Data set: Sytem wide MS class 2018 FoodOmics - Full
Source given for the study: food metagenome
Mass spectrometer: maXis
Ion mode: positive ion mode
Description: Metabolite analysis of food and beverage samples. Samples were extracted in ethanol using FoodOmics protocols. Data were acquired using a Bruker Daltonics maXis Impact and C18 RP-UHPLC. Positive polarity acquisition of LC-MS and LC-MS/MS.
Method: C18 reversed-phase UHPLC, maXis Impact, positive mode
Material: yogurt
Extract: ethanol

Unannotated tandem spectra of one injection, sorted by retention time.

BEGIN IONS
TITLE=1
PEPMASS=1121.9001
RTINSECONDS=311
169.1362 100
197.1314 93
310.2169 90
120.0826 82
730.9643 81
441.3139 81
136.0774 70
731.4646 68
213.1625 58
231.1742 58
END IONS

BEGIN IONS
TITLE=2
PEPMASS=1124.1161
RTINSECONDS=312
197.1316 100
441.3128 97
169.1359 86
310.2168 82
730.9639 81
136.0778 80
731.4655 72
120.0822 62
1008.8944 60
185.1670 54
END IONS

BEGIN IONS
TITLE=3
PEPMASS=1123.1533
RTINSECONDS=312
197.1313 100
310.2169 95
169.1363 90
730.9623 86
136.0778 76
120.0822 74
731.4644 73
441.3144 72
231.1738 63
421.1761 58
END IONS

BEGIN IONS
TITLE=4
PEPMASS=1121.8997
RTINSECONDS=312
169.1352 100
136.0775 94
197.1316 84
120.0827 66
731.4650 65
310.2155 63
730.9631 53
441.3159 44
226.1236 44
213.1618 43
END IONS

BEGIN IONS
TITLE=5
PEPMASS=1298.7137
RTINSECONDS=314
475.2289 100
583.3324 61
227.1053 35
326.1763 34
638.3616 31
584.3322 27
342.1884 23
1032.6268 21
1057.5548 20
197.1323 20
END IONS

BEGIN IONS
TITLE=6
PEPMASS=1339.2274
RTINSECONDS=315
583.3341 100
475.2263 92
638.3600 44
730.9633 40
326.1772 39
227.1061 37
1057.5497 35
1032.6226 32
1151.7072 28
226.1223 28
END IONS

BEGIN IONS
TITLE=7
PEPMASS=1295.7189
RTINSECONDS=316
1151.7103 100
441.3133 84
279.1402 71
730.9602 70
731.4631 60
297.1514 53
169.1368 52
188.0945 51
583.3341 50
1152.7115 50
END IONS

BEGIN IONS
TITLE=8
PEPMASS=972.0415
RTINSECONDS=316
136.0781 100
120.0830 95
197.1315 76
231.1739 73
169.1362 72
279.1397 68
269.1525 61
297.1495 53
211.1479 53
86.0983 49
END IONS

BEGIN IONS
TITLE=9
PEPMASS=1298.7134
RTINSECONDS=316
441.3135 100
1151.7096 94
279.1393 86
251.1434 73
731.4636 58
730.9644 55
1152.7117 53
297.1491 49
862.4320 42
861.9310 42
END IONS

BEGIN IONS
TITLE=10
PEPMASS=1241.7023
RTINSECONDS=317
1151.7108 100
441.3140 98
864.4632 89
864.9639 82
734.3828 82
649.3329 80
730.9630 73
731.4642 71
1131.5950 71
1131.0919 71
END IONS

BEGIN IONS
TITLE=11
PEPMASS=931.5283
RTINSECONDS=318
649.3337 100
231.1739 95
136.0780 91
233.1315 83
169.1363 78
143.1201 78
649.8345 70
120.0833 69
197.1315 64
779.4079 63
END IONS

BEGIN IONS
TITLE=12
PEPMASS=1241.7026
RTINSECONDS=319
649.3309 100
864.4631 92
441.3151 92
864.9648 83
734.3879 77
1151.7145 76
1131.5918 65
808.4158 63
1132.0890 62
731.4652 62
END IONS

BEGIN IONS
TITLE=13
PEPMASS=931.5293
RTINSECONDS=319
136.0784 100
120.0826 98
231.1743 68
86.0982 58
169.1350 56
197.1319 53
649.3315 51
233.1315 51
143.1197 48
292.1334 47
END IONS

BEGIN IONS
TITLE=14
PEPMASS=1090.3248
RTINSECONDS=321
120.0827 100
136.0772 66
197.1321 65
169.1367 56
395.2336 53
231.1743 51
226.1224 48
217.1378 44
183.1516 44
296.1658 43
END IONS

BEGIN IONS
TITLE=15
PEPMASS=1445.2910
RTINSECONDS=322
730.9630 100
1151.7135 93
441.3147 90
731.4631 85
1152.7130 71
226.1594 64
1094.6868 63
233.0988 58
245.1330 57
217.1382 54
END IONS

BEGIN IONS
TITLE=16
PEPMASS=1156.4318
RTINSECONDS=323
217.1360 100
233.0996 84
245.1325 65
197.1323 60
226.1568 59
1151.7130 57
231.1730 56
730.9631 51
169.1371 50
120.0826 50
END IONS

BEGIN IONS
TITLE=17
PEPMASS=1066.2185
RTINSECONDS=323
120.0829 100
169.1365 81
136.0781 60
197.1322 54
86.0984 50
226.1215 50
231.1722 47
217.1368 45
183.1511 39
216.1009 38
END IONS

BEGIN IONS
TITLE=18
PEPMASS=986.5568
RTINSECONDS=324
136.0781 100
120.0834 71
169.1360 67
231.1727 51
441.3139 44
197.1318 43
742.3854 40
211.1480 40
86.0986 38
258.1107 35
END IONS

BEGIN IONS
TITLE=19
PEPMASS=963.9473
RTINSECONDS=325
120.0825 100
217.1367 74
136.0780 69
226.1223 48
233.0984 48
245.1318 45
169.1361 44
197.1316 40
185.0965 37
187.1454 37
END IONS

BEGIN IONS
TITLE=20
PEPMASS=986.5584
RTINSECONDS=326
136.0772 100
120.0826 85
169.1365 64
197.1305 61
231.1726 60
86.0986 48
292.1332 48
441.3133 41
258.1099 40
742.3833 38
END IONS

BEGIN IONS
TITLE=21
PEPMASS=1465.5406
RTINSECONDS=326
730.9645 100
731.4619 93
441.3139 78
1151.7079 72
1460.9192 55
1461.9225 55
1152.7135 54
1094.6907 45
226.1583 42
217.1366 38
END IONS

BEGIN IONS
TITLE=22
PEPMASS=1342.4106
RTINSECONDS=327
475.2282 100
583.3308 69
1057.5554 44
326.1754 36
227.1053 35
638.3562 32
1032.6184 28
1058.5503 27
584.3344 25
476.2318 22
END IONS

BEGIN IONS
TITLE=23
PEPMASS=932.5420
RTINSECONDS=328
136.0778 100
231.1730 89
169.1361 84
197.1305 76
914.5273 72
258.1117 63
292.1318 61
801.4417 59
211.1463 56
688.3530 53
END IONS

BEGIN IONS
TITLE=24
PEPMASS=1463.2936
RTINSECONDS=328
731.4636 100
1151.7107 94
730.9643 89
441.3125 89
1152.7111 68
1460.9144 60
1094.6802 49
231.1721 45
226.1580 42
217.1366 42
END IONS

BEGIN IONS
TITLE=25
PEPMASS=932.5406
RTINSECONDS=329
136.0777 100
231.1742 67
197.1317 49
169.1361 49
914.5238 44
211.1473 42
801.4408 38
541.2864 37
688.3577 36
292.1322 36
END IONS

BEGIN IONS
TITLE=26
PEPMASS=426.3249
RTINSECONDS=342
355.2660 100
356.2703 19
373.2779 10
213.1658 8
245.1549 8
147.1180 6
145.1028 6
337.2515 6
261.1874 5
319.2433 4
END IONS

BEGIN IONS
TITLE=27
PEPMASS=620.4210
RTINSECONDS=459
540.0050 100
477.9893 37
558.0143 35
393.9723 24
475.9920 23
455.9870 15
541.0082 15
415.9691 14
413.9780 13
331.9546 8
END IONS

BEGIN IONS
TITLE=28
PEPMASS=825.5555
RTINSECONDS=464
825.5565 100
825.6474 5
END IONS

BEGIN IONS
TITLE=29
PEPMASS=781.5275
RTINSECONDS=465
781.5299 100
184.0694 4
END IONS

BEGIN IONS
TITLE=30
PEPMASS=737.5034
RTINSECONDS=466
737.5027 100
END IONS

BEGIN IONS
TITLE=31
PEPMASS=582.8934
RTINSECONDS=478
177.1131 100
558.0044 78
89.0604 63
133.0865 57
END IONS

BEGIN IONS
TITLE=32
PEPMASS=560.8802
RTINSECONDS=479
144.0751 100
133.0850 48
END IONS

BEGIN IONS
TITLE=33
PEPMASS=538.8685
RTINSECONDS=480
89.0608 100
133.0875 54
144.0763 51
177.1188 44
289.1611 42
365.0936 39
END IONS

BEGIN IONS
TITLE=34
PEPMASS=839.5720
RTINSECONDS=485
839.5709 100
89.0627 3
END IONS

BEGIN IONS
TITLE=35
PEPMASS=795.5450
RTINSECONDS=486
795.5466 100
END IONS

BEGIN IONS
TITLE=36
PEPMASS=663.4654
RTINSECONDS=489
663.4650 100
END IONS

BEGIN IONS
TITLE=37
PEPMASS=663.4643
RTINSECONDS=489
663.4659 100
663.3568 3
END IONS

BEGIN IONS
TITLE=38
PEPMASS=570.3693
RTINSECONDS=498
570.3688 100
333.1912 5
177.1143 3
END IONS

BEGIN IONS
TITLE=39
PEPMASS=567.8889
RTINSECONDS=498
282.2803 100
310.3152 50
133.0875 35
299.3036 33
89.0543 24
283.2859 23
END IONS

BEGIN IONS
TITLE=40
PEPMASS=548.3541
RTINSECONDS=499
548.3521 100
END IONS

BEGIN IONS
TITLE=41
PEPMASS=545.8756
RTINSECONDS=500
133.0874 100
365.1148 49
END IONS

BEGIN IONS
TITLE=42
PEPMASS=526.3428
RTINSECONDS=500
526.3425 100
177.1142 6
377.2147 6
END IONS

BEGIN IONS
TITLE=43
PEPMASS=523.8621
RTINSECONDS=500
133.0862 100
177.1131 82
289.1611 75
END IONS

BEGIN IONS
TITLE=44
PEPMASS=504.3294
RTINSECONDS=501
504.3281 100
333.1926 6
END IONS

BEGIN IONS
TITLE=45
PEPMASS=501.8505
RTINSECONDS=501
133.0873 100
377.2150 80
166.0935 67
END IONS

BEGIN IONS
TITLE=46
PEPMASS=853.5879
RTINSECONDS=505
853.5866 100
END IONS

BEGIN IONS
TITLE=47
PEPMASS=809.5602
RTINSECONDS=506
809.5615 100
END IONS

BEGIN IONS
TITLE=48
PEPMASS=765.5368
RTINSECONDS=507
765.5345 100
184.0766 3
END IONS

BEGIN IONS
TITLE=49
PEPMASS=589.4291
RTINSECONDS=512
589.4293 100
587.5520 17
558.0201 3
END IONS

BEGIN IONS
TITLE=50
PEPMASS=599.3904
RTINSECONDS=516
599.3875 100
133.0872 6
365.1019 4
END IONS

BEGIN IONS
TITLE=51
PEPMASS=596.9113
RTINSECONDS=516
133.0835 100
END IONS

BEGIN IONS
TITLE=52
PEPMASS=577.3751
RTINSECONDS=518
577.3752 100
377.2109 3
END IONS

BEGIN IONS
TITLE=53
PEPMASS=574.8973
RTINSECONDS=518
389.2503 100
447.2937 94
505.3362 88
177.1132 66
371.2440 63
END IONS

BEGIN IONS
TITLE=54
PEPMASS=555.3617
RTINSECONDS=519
555.3611 100
END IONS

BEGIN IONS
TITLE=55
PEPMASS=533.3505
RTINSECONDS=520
533.3497 100
377.2137 4
END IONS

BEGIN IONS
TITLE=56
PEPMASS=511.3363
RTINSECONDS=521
511.3358 100
177.1114 5
133.0865 4
END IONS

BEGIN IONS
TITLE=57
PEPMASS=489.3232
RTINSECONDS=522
489.3228 100
133.0875 6
END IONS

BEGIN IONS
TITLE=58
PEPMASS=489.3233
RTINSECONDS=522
489.3244 100
333.1888 5
END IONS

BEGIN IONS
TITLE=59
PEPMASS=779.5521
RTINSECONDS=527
779.5493 100
722.5500 4
598.5613 4
184.0750 2
723.5510 2
END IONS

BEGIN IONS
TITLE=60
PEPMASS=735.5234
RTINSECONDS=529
735.5253 100
184.0788 2
135.0017 2
END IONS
